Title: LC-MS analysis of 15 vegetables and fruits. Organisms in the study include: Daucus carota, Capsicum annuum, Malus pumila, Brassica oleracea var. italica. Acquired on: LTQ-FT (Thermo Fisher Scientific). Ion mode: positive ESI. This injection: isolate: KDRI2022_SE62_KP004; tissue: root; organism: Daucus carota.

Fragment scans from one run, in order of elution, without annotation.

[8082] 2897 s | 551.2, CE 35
243.2	999
255.1	594
267.1	350
285.1	289
303.1	827
309.3	611
323.4	152
351.0	317
369.1	559
382.9	126
386.9	439
389.2	717
399.2	241
405.1	732
454.9	215
496.9	220
515.0	203
532.8	590

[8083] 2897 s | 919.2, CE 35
287.0	999
288.1	317

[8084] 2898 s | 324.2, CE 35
177.0	53
212.0	34
268.1	999

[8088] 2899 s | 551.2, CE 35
243.1	999
255.1	665
267.2	322
285.1	250
303.1	550
309.0	164
321.1	205
327.0	264
353.3	185
369.1	494
371.2	173
383.2	239
387.1	633
389.0	777
405.0	690
479.0	192
532.5	373
533.3	249

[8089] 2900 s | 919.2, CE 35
287.0	999
288.1	236

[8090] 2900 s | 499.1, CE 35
144.9	67
162.9	999
319.1	976
337.2	23
437.3	32
453.2	39
455.3	117
463.2	37
481.2	534
482.3	61

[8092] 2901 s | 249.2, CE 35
100.7	63
114.8	374
117.0	159
134.9	20
173.0	999
174.8	87
205.1	29
207.2	26
213.0	98
220.9	68
231.0	207

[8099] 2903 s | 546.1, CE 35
163.0	30
168.9	33
349.0	999

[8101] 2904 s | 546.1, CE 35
163.0	36
168.9	39
285.1	26
349.0	859
350.0	999
528.2	29
529.2	20

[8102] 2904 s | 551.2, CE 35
209.0	21
226.8	22
243.1	106
255.1	62
267.1	26
279.2	26
285.2	27
303.1	105
369.1	43
371.0	50
383.0	30
387.1	37
389.1	999
405.2	53
497.1	26
533.1	24

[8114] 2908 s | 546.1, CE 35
163.0	29
168.9	29
349.0	999

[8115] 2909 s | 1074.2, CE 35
358.9	313
462.3	285
624.6	427
635.7	684
750.6	997
779.1	798
911.1	970
942.8	999

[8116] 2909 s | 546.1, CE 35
163.0	25
168.8	21
349.0	999
350.0	202

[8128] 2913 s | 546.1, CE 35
163.0	26
169.0	25
349.0	999

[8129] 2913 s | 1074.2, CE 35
331.0	201
441.2	230
555.9	368
636.7	267
697.0	999
944.1	301
1001.3	831
1030.1	428

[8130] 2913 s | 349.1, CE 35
122.8	76
123.9	44
141.0	51
144.9	43
146.0	47
162.9	895
163.9	849
168.9	999
169.9	627
260.0	64
270.0	65
285.0	57
286.0	243
288.1	103
296.0	44
313.1	95
314.0	356
332.1	104

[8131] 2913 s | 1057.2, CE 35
317.3	180
342.9	280
613.4	880
695.0	431
877.1	480
1057.0	999

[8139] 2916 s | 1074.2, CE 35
696.8	999

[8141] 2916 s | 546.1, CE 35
163.0	31
168.9	24
349.0	999
350.0	230

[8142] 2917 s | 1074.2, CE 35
329.1	174
412.1	132
517.4	513
811.9	999
1007.1	369

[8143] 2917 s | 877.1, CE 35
295.1	237
323.1	105
325.2	126
341.5	99
348.8	387
465.3	189
467.2	133
508.7	249
600.5	253
640.3	132
695.2	695
696.0	136
696.8	382
745.9	126
747.6	107
813.1	299
858.1	436
861.9	999

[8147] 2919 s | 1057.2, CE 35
438.5	229
467.2	154
504.6	220
508.9	300
514.8	500
875.1	172
1010.8	999
1038.7	745

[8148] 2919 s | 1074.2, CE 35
509.5	286
536.1	578
697.1	766
1046.4	999

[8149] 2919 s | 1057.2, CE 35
595.0	403
695.9	999
902.1	435
913.4	367
1043.4	667

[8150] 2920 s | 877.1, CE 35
256.8	379
295.4	792
340.8	507
349.1	421
437.5	772
483.0	433
509.7	561
511.1	422
612.9	446
618.6	878
628.1	408
642.9	647
690.9	459
695.1	446
696.8	362
710.6	398
747.2	999
790.6	532

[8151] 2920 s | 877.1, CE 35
510.3	623
512.4	76
536.2	322
579.3	86
660.3	76
692.3	334
698.1	219
740.4	462
746.1	999
750.3	748
860.4	520

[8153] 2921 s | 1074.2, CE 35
409.2	253
442.2	999
472.4	280
551.1	291
697.0	127
731.3	711
825.7	217

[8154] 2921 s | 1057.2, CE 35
437.4	999
509.2	759
764.4	597
861.3	251
1013.9	839

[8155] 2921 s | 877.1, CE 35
268.2	342
350.0	509
421.6	416
510.2	142
522.2	146
529.0	999
617.5	153
653.5	190
691.1	529
695.9	212
697.0	779
729.5	240
748.3	270
770.2	278
771.5	517
833.5	408
856.6	299
859.3	276

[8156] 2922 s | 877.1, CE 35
275.1	137
325.1	108
346.2	67
356.8	119
421.2	59
462.0	80
488.2	95
529.2	105
599.1	89
607.1	54
630.6	204
731.0	112
740.1	555
746.1	485
804.9	509
834.5	162
846.3	112
860.1	999

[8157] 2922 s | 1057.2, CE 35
596.4	163
765.4	243
777.0	325
826.8	845
843.8	999
848.0	656
897.3	174
910.4	565
957.6	141

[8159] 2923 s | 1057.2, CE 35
423.2	263
425.3	391
529.5	369
652.3	175
695.7	305
826.1	385
828.4	185
917.7	413
996.3	348
1038.6	114
1039.6	358
1044.1	999

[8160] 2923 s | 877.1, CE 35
257.2	88
419.4	205
509.6	155
529.9	345
563.4	285
578.3	351
584.0	460
587.1	248
674.2	229
704.1	132
728.0	588
739.8	613
746.2	999
748.2	93
767.1	310
794.0	152
833.1	307
860.5	347

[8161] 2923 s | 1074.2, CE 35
443.3	177
463.3	487
781.5	872
811.5	532
935.5	680
1031.6	566
1038.1	999

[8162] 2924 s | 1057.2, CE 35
358.1	651
667.0	293
794.0	320
842.5	971
934.7	999
1009.3	796
1040.9	408

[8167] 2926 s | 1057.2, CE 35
461.0	518
797.4	561
1043.3	999

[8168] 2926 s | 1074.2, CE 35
338.1	568
646.6	442
730.9	995
737.0	999
915.7	884

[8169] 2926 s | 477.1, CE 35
177.2	54
194.0	32
199.3	27
213.2	32
231.1	88
243.3	49
251.2	28
297.0	149
313.8	31
315.1	999
316.5	65
345.4	34
347.4	36
406.0	60
449.0	42
458.1	199
459.4	128
460.5	205

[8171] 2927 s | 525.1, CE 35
162.9	914
227.0	205
245.1	132
255.1	221
257.1	125
273.1	234
301.1	110
327.0	75
345.1	478
347.0	127
367.2	92
401.0	89
453.2	999
479.3	77
481.1	74
483.1	158
497.0	300
507.1	204

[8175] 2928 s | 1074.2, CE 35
443.4	799
467.0	269
605.8	999
697.1	601
699.2	212
811.9	634
914.9	384

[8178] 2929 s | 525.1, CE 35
162.9	999
217.0	98
229.2	93
243.2	73
245.1	121
255.0	164
256.8	77
273.1	199
289.1	71
345.0	468
347.1	121
367.1	203
453.1	707
479.1	114
481.0	123
483.1	223
497.1	357
507.1	301

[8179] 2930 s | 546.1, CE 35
162.9	243
169.0	31
287.1	20
309.5	20
349.0	345
350.0	522
351.0	999
528.8	44

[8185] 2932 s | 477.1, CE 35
149.1	155
171.2	225
177.1	261
183.0	212
257.1	115
271.3	175
297.4	190
312.9	144
315.3	999
326.5	205
336.3	155
339.1	180
376.7	106
423.6	305
430.8	112
434.2	121
447.4	103
458.9	431

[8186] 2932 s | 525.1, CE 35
163.0	999
199.1	74
226.9	124
245.1	162
255.0	164
273.1	266
283.1	126
285.1	70
317.1	90
345.1	385
347.1	217
367.1	194
373.2	83
453.1	836
481.1	130
483.2	125
497.1	374
507.1	409

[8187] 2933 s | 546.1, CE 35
163.0	270
169.1	25
309.1	25
349.0	451
350.0	615
351.0	999

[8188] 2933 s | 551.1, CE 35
227.0	31
389.1	999

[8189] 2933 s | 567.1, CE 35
317.1	384
318.1	487
319.0	178
338.8	47
383.5	43
387.0	157
394.2	46
405.1	999
423.4	39
426.0	48
463.5	44
504.8	37
521.2	38
522.8	68
530.3	49
537.1	47
548.2	84
549.1	227

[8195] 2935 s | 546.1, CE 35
163.0	22
169.0	26
349.0	999

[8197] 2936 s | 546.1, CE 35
163.0	152
163.9	43
168.9	21
206.1	22
315.1	38
343.0	22
349.0	360
350.0	599
351.0	999
528.8	23

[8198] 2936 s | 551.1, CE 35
227.0	43
303.1	20
371.1	37
389.1	999

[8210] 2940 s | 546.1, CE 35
163.0	26
169.0	27
349.0	999

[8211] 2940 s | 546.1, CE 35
162.9	29
169.0	27
349.0	999
350.1	813
528.2	24

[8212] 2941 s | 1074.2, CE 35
363.5	220
599.7	323
617.2	248
825.4	253
827.3	350
828.4	277
843.9	150
926.8	226
957.4	128
978.3	999
988.5	116
1055.4	419

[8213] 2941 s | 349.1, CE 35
122.8	97
123.9	45
140.8	79
142.0	32
144.9	32
146.0	42
162.9	820
163.9	953
168.9	999
169.9	670
260.2	61
270.1	84
286.0	295
288.0	127
296.1	42
304.0	69
314.0	459
332.0	147

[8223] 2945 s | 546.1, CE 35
163.0	28
169.0	25
349.0	999

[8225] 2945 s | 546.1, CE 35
163.0	58
168.9	40
349.0	818
350.1	999
355.0	38
528.5	24

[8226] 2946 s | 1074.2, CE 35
502.0	164
594.4	173
756.1	111
874.0	410
895.3	206
918.6	159
960.7	523
1037.0	999

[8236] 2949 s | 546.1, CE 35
163.0	26
169.0	43
349.0	873
350.0	999
528.7	30
529.5	31

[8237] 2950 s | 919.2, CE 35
287.1	999

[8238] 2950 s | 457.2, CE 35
151.0	130
165.0	39
193.0	69
209.1	999
232.0	27
295.2	46
395.6	29
411.2	24
413.2	72
421.1	54
429.1	22
439.0	120
439.8	24
